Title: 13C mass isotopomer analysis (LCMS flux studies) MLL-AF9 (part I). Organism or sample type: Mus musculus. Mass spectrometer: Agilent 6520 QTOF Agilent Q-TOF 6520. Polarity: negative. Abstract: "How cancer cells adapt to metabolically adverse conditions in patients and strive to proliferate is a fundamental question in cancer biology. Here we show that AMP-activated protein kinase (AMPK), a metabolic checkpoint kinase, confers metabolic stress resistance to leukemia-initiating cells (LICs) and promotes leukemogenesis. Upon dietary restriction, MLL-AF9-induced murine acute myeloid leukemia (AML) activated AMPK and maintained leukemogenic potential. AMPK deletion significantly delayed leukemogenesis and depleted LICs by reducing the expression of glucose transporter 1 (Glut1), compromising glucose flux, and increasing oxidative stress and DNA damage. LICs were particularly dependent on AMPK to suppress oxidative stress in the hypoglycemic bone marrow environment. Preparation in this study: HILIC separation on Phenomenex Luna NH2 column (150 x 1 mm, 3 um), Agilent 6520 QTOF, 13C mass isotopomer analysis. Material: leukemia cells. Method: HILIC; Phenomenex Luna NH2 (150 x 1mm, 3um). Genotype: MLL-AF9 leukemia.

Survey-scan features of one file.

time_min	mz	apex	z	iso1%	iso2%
26.73	689.349	3.2e3	1	60	-
26.73	525.664	2.4e3	2	55	-
26.73	1052.338	2.1e3	1	62	37
26.73	274.143	1.4e3	-	-	-
26.75	487.280	5.4e3	-	-	-
26.75	1004.338	4.7e3	1	43	-
26.75	530.299	1.4e3	-	-	-
26.75	965.430	1.4e3	-	-	-
26.77	501.662	4.5e3	-	-	-
26.77	515.280	4.1e3	-	-	-
26.77	663.344	3.4e3	-	-	-
26.77	679.334	1.9e3	-	-	-
26.78	472.247	2.8e3	-	-	-
26.78	791.354	1.8e3	1	42	-
26.78	494.969	1.6e3	-	-	-
26.78	349.078	1.5e3	-	-	-
26.78	847.388	1.4e3	-	-	-
26.78	754.376	1.3e3	-	-	-
26.80	503.271	4.1e3	1	38	-
26.80	489.273	3.3e3	-	-	-
26.80	363.054	2.2e3	1	32	-
26.82	455.132	3.9e3	1	32	51
26.82	789.355	1.5e3	-	-	-
26.83	227.201	3.9e3	-	-	-
26.83	679.217	2.6e3	-	-	-
26.83	562.121	2.1e3	-	-	-
26.83	727.358	1.6e3	1	65	-
26.83	516.271	1.6e3	-	-	-
26.83	544.964	1.6e3	-	-	-
26.83	236.178	1.4e3	-	-	-
26.83	480.970	1.3e3	-	-	-
26.83	681.214	1.3e3	-	-	-
26.85	501.264	3.8e3	-	-	-
26.85	513.293	3.5e3	-	-	-
26.85	429.008	1.7e3	-	-	-
26.85	516.278	1.7e3	-	-	-
26.87	265.147	3.7e3	-	-	-
26.87	393.030	3.3e3	1	31	-
26.87	446.019	2.1e3	-	-	-
26.87	460.228	2.0e3	-	-	-
26.87	527.277	2.0e3	-	-	-
26.87	358.155	1.9e3	-	-	-
26.87	415.176	1.9e3	-	-	-
26.87	303.147	1.7e3	-	-	-
26.87	174.954	1.7e3	-	-	-
26.87	620.292	1.6e3	-	-	-
26.87	417.186	1.5e3	-	-	-
26.87	811.407	1.4e3	1	59	-
26.87	698.342	1.3e3	-	-	-
26.88	470.254	4.4e3	-	-	-
26.88	353.013	3.3e3	1	32	58
26.88	267.170	2.7e3	-	-	-
26.88	458.221	2.1e3	-	-	-
26.88	662.360	1.2e3	-	-	-
26.90	239.058	5.3e3	1	26	-
26.90	223.027	4.7e3	-	-	-
26.90	241.216	3.8e3	-	-	-
26.90	279.231	2.2e3	-	-	-
26.90	665.330	2.1e3	-	-	-
26.90	403.046	2.0e3	-	-	-
26.90	401.195	1.9e3	-	-	-
26.90	253.216	1.9e3	-	-	-
26.90	594.962	1.4e3	-	-	-
26.92	502.255	2.1e3	-	-	-
26.92	514.290	1.5e3	-	-	-
26.92	360.142	1.4e3	-	-	-
26.93	545.289	1.5e3	-	-	-
26.95	259.920	3.4e3	-	-	-
26.95	517.270	2.6e3	-	-	-
26.95	531.285	2.2e3	1	43	37
26.95	488.264	2.2e3	-	-	-
26.95	644.958	1.4e3	-	-	-
26.95	248.044	1.3e3	-	-	-
26.97	271.156	3.8e3	-	-	-
26.97	499.279	2.2e3	-	-	-
26.97	267.173	1.4e3	-	-	-
26.97	317.095	1.3e3	-	-	-
26.98	281.247	5.4e3	1	22	-
26.98	486.249	2.7e3	-	-	-
26.98	422.105	1.8e3	-	-	-
26.98	330.080	1.6e3	-	-	-
27.00	293.176	3.7e3	-	-	-
27.00	306.075	2.7e3	-	-	-
27.00	331.104	2.3e3	-	-	-
27.00	543.290	1.6e3	-	-	-
27.00	273.154	1.6e3	-	-	-
27.00	328.168	1.3e3	-	-	-
27.02	249.160	5.0e3	-	-	-
27.02	545.282	1.5e3	-	-	-
27.02	236.170	1.4e3	-	-	-
27.02	195.031	1.4e3	-	-	-
27.02	329.921	1.3e3	-	-	-
27.02	419.202	1.2e3	-	-	-
27.03	463.034	3.0e3	1	30	-
27.03	260.918	2.3e3	-	-	-
27.03	449.036	2.0e3	-	-	-
27.03	329.091	1.8e3	-	-	-
27.03	427.051	1.7e3	-	-	-
27.03	426.055	1.5e3	-	-	-
27.03	422.110	1.4e3	-	-	-
27.05	425.058	3.4e3	-	-	-
27.05	388.131	2.4e3	-	-	-
27.05	119.034	2.3e3	-	-	-
27.05	483.135	1.6e3	-	-	-
27.05	474.233	1.5e3	-	-	-
27.05	694.958	1.4e3	-	-	-
27.07	274.051	2.2e3	-	-	-
27.07	307.193	2.1e3	-	-	-
27.07	397.013	1.6e3	-	-	-
27.07	396.098	1.4e3	-	-	-
27.07	599.314	1.4e3	-	-	-
27.08	269.247	2.8e3	-	-	-
27.08	314.905	1.9e3	-	-	-
27.08	497.284	1.6e3	-	-	-
27.08	477.057	1.6e3	-	-	-
27.08	420.084	1.5e3	-	-	-
27.10	477.063	1.6e3	-	-	-
27.10	652.139	1.3e3	-	-	-
27.13	514.074	1.4e3	-	-	-
27.13	548.106	1.4e3	-	-	-
27.13	389.126	1.4e3	-	-	-
27.17	483.133	3.7e3	1	40	-
27.18	513.070	3.0e3	-	-	-
27.18	587.106	2.8e3	1	55	-
27.18	195.810	1.8e3	-	-	-
27.18	515.068	1.7e3	-	-	-
27.18	514.067	1.4e3	-	-	-
27.22	347.089	5.9e3	1	28	46
27.22	957.971	1.8e3	-	-	-
27.22	559.174	1.4e3	1	53	-
27.23	387.062	5.6e3	1	21	-
27.23	345.085	2.7e3	-	-	-
27.23	649.207	2.0e3	-	-	-
27.23	651.193	1.4e3	-	-	-
27.25	469.124	1.9e3	-	-	-
27.27	471.103	1.3e3	-	-	-
27.28	537.039	1.9e3	-	-	-
27.28	289.056	1.5e3	-	-	-
27.28	570.098	1.5e3	-	-	-
27.30	548.096	3.7e3	-	-	-
27.30	623.086	1.9e3	1	54	54
27.30	493.103	1.5e3	-	-	-
27.30	563.367	1.3e3	-	-	-
27.30	1007.513	1.3e3	1	101	-
27.32	549.089	3.4e3	1	37	-
27.32	645.448	1.4e3	-	-	-
27.33	525.134	4.1e3	1	42	26
27.33	343.085	3.3e3	-	-	-
27.33	345.079	2.8e3	-	-	-
27.33	526.137	1.6e3	-	-	-
27.33	504.095	1.4e3	-	-	-
27.33	497.063	1.4e3	-	-	-
27.35	1008.014	1.4e3	1	56	-
27.35	600.106	1.3e3	-	-	-
27.35	697.168	1.3e3	-	-	-
27.37	986.509	2.0e3	2	96	-
27.38	569.095	2.7e3	-	-	-
27.38	134.894	2.2e3	-	-	-
27.40	897.283	3.8e3	1	70	36
27.40	835.529	3.6e3	-	-	-
27.40	957.248	2.9e3	1	94	58
27.40	941.514	2.3e3	1	49	-
27.40	598.111	2.2e3	-	-	-
27.40	966.005	1.9e3	2	142	-
27.40	915.502	1.6e3	-	-	-
27.42	311.112	5.7e3	1	33	-
27.42	819.306	5.1e3	1	60	33
27.42	965.511	3.8e3	1	70	-
27.42	452.162	2.2e3	1	47	-
27.42	119.032	2.0e3	-	-	-
27.42	793.309	2.0e3	1	57	51
27.42	967.523	1.4e3	-	-	-
27.43	451.159	4.0e3	-	-	-
27.43	943.528	3.6e3	1	57	29
27.43	425.058	1.8e3	-	-	-
27.43	463.147	1.5e3	-	-	-
27.43	927.530	1.4e3	1	68	60
27.43	980.513	1.4e3	-	-	-
27.45	834.526	5.7e3	-	-	-
27.45	958.513	3.9e3	-	-	-
27.45	471.258	3.2e3	2	48	-
27.47	458.230	1.6e3	-	-	-
27.47	889.563	1.4e3	-	-	-
27.48	472.251	1.6e3	-	-	-
27.50	663.339	1.4e3	-	-	-
27.52	664.320	1.2e3	-	-	-
27.53	607.054	4.5e3	1	48	64
27.53	645.447	2.3e3	-	-	-
27.55	663.461	1.7e3	1	43	-
27.55	610.052	1.3e3	-	-	-
27.55	531.279	1.3e3	-	-	-
27.57	419.083	4.6e3	-	-	-
27.57	617.119	4.5e3	1	55	-
27.57	459.064	2.6e3	-	-	-
27.57	332.915	1.6e3	-	-	-
27.57	273.156	1.3e3	-	-	-
27.58	599.107	4.8e3	1	51	-
27.58	345.083	3.5e3	-	-	-
27.58	650.139	3.3e3	-	-	-
27.58	621.115	3.1e3	-	-	-
27.58	423.091	2.7e3	1	39	40
27.58	623.099	2.5e3	1	49	-
27.58	482.250	2.1e3	2	51	-
27.58	622.110	1.9e3	-	-	-
27.58	312.907	1.8e3	-	-	-
27.58	405.030	1.8e3	-	-	-
27.58	592.168	1.7e3	-	-	-
27.58	306.076	1.6e3	-	-	-
27.58	329.094	1.6e3	-	-	-
27.58	261.057	1.6e3	-	-	-
27.58	265.146	1.5e3	-	-	-
27.58	533.045	1.3e3	-	-	-
27.60	735.497	3.0e3	1	34	-
27.60	677.494	1.5e3	-	-	-
27.60	330.078	1.4e3	-	-	-
27.60	483.256	1.3e3	-	-	-
27.60	1002.031	1.3e3	-	-	-
27.62	747.515	2.6e3	-	-	-
27.62	619.431	2.1e3	1	53	-
27.62	331.104	1.7e3	-	-	-
27.62	347.088	1.6e3	-	-	-
27.63	580.086	5.4e3	-	-	-
27.63	257.924	2.8e3	-	-	-
27.65	1001.026	3.9e3	-	-	-
27.65	713.060	3.8e3	1	57	-
27.65	330.918	3.5e3	-	-	-
27.65	211.078	3.0e3	-	-	-
27.65	444.235	2.6e3	-	-	-
27.65	400.052	2.3e3	-	-	-
27.65	389.118	1.4e3	-	-	-
27.65	731.090	1.4e3	-	-	-
27.67	327.030	4.7e3	-	-	-
27.67	862.558	2.7e3	-	-	-
27.67	503.267	1.9e3	-	-	-
27.67	473.099	1.9e3	-	-	-
27.67	689.489	1.8e3	-	-	-
27.67	359.117	1.4e3	-	-	-
27.68	980.523	2.0e3	-	-	-
27.68	446.229	1.6e3	-	-	-
27.68	227.202	1.2e3	-	-	-
27.70	1001.527	2.5e3	-	-	-
27.70	818.472	2.0e3	-	-	-
27.70	844.495	1.6e3	-	-	-
27.70	195.032	1.5e3	-	-	-
27.70	988.020	1.5e3	2	78	-
27.70	967.519	1.3e3	-	-	-
27.70	745.550	1.2e3	-	-	-
27.72	671.463	3.8e3	1	48	-
27.72	326.034	2.5e3	-	-	-
27.72	289.060	2.1e3	-	-	-
27.72	661.506	1.5e3	-	-	-
27.73	613.158	4.4e3	1	56	42
27.73	671.139	3.0e3	1	38	-
27.73	274.049	1.8e3	-	-	-
27.73	753.460	1.4e3	-	-	-
27.75	873.578	2.0e3	-	-	-
27.75	820.533	1.6e3	-	-	-
27.75	162.837	1.5e3	-	-	-
27.75	620.130	1.4e3	-	-	-
27.77	862.571	2.7e3	-	-	-
27.77	821.558	2.6e3	-	-	-
27.77	343.084	1.9e3	-	-	-
27.77	779.532	1.7e3	-	-	-
27.78	763.524	3.1e3	-	-	-
27.78	659.498	1.6e3	-	-	-
27.80	861.545	4.6e3	-	-	-
27.80	776.547	2.3e3	-	-	-
27.80	483.150	1.4e3	-	-	-
27.82	674.483	4.1e3	-	-	-
27.82	967.015	1.4e3	-	-	-
27.82	347.091	1.3e3	-	-	-
27.83	864.568	2.2e3	-	-	-
27.83	959.013	2.1e3	2	63	-
27.83	525.109	1.7e3	-	-	-
27.85	597.098	1.4e3	-	-	-
27.85	531.090	1.3e3	-	-	-
27.85	347.084	1.3e3	-	-	-
27.87	763.170	2.8e3	1	54	33
27.87	673.123	1.9e3	-	-	-
27.87	459.019	1.7e3	-	-	-
27.87	585.107	1.3e3	-	-	-
27.88	849.555	3.5e3	-	-	-
27.88	312.170	1.7e3	-	-	-
27.88	780.528	1.7e3	-	-	-
27.88	868.498	1.4e3	1	67	-
27.92	581.085	4.6e3	-	-	-
27.92	483.136	1.3e3	-	-	-
27.93	872.572	4.0e3	-	-	-
27.93	848.558	2.9e3	-	-	-
27.93	463.277	1.8e3	1	41	-
27.93	561.254	1.7e3	-	-	-
27.95	720.172	2.6e3	1	73	-
27.95	437.264	2.2e3	1	29	39
27.95	753.471	1.9e3	-	-	-
27.97	725.449	2.9e3	1	49	-
27.97	751.459	2.5e3	-	-	-
27.97	890.604	1.8e3	-	-	-
27.97	819.583	1.6e3	-	-	-
27.97	645.451	1.5e3	-	-	-
27.98	741.168	5.4e3	-	-	-
27.98	789.080	2.3e3	1	75	-
27.98	779.520	1.8e3	-	-	-
27.98	852.139	1.4e3	-	-	-
27.98	711.461	1.3e3	-	-	-
28.00	743.164	3.4e3	1	52	29
28.00	525.103	2.2e3	-	-	-
28.00	700.170	1.4e3	-	-	-
28.02	580.120	4.4e3	-	-	-
28.02	529.078	2.1e3	1	49	-
28.03	833.118	6.1e3	1	63	-
28.03	719.173	4.9e3	-	-	-
28.03	541.162	4.4e3	1	51	-
28.05	737.177	5.4e3	1	63	-
28.05	742.169	3.1e3	-	-	-
28.07	844.493	5.1e3	-	-	-
28.07	543.137	4.8e3	1	45	54
28.07	911.564	1.7e3	-	-	-
28.08	835.117	4.9e3	1	51	27
28.10	419.252	1.5e3	-	-	-
28.10	195.810	1.5e3	-	-	-
28.10	546.131	1.3e3	-	-	-
28.10	286.099	1.3e3	-	-	-
28.12	540.141	1.8e3	-	-	-
28.13	860.460	2.2e3	-	-	-
28.15	853.141	1.5e3	-	-	-
28.17	846.491	3.6e3	-	-	-
28.17	808.513	1.8e3	-	-	-
28.17	665.184	1.5e3	-	-	-
28.18	791.180	3.1e3	-	-	-
28.18	886.551	1.8e3	-	-	-
28.18	447.223	1.3e3	-	-	-
28.20	779.149	1.8e3	-	-	-
28.20	467.130	1.8e3	-	-	-
28.20	792.567	1.5e3	-	-	-
28.22	845.496	2.9e3	-	-	-
28.22	862.579	2.6e3	-	-	-
28.22	851.151	2.3e3	-	-	-
28.22	833.471	1.7e3	-	-	-
28.23	595.133	1.4e3	-	-	-
28.25	593.160	4.7e3	-	-	-
28.25	885.547	3.1e3	-	-	-
28.25	594.153	1.6e3	-	-	-
28.25	517.269	1.3e3	-	-	-
28.27	852.151	1.4e3	-	-	-
28.27	407.155	1.4e3	-	-	-
28.28	733.216	4.8e3	1	63	44
28.28	580.084	2.9e3	-	-	-
28.32	719.193	2.8e3	-	-	-
28.32	582.076	1.7e3	-	-	-
28.32	833.281	1.4e3	-	-	-
28.33	832.966	1.6e3	1	53	-
28.35	211.079	1.4e3	-	-	-
28.37	739.181	4.2e3	-	-	-
28.37	641.205	3.1e3	-	-	-
28.38	463.143	3.7e3	1	41	-
28.38	815.189	1.5e3	-	-	-
28.40	662.224	3.0e3	-	-	-
28.42	825.547	5.1e3	1	34	-
28.42	583.200	1.6e3	1	49	-
28.42	750.529	1.4e3	-	-	-
28.43	741.181	2.2e3	-	-	-
28.43	852.166	1.5e3	-	-	-
28.45	793.181	2.9e3	-	-	-
28.45	795.183	1.3e3	-	-	-
28.47	740.184	2.6e3	-	-	-
28.47	817.183	1.4e3	-	-	-
28.47	801.134	1.3e3	-	-	-
28.48	910.140	2.6e3	-	-	-
28.50	265.147	1.6e3	-	-	-
28.50	321.074	1.3e3	-	-	-
28.52	776.549	2.5e3	-	-	-
28.52	794.183	1.7e3	-	-	-
28.53	909.141	4.2e3	-	-	-
28.53	802.573	4.2e3	-	-	-
28.53	395.094	1.3e3	-	-	-
28.55	345.088	3.3e3	-	-	-
28.55	688.493	3.0e3	-	-	-
28.55	738.196	1.4e3	-	-	-
28.55	753.482	1.3e3	-	-	-
28.57	764.533	6.0e3	-	-	-
28.57	862.599	3.5e3	-	-	-
28.57	908.140	3.4e3	-	-	-
28.57	261.055	2.0e3	-	-	-
28.57	822.564	2.0e3	-	-	-
28.57	911.139	1.7e3	-	-	-
28.57	525.136	1.3e3	-	-	-
28.58	370.242	5.2e3	-	-	-
28.58	650.137	4.1e3	-	-	-
28.58	779.549	3.2e3	-	-	-
28.58	863.220	2.9e3	-	-	-
28.58	653.125	2.0e3	-	-	-
28.58	850.556	1.7e3	-	-	-
28.60	467.128	2.0e3	-	-	-
28.60	653.115	1.9e3	-	-	-
28.60	613.159	1.3e3	-	-	-
28.62	327.031	5.6e3	-	-	-
28.62	651.137	4.8e3	1	53	-
28.62	659.508	2.1e3	-	-	-
28.62	846.643	1.9e3	-	-	-
28.62	447.226	1.4e3	-	-	-
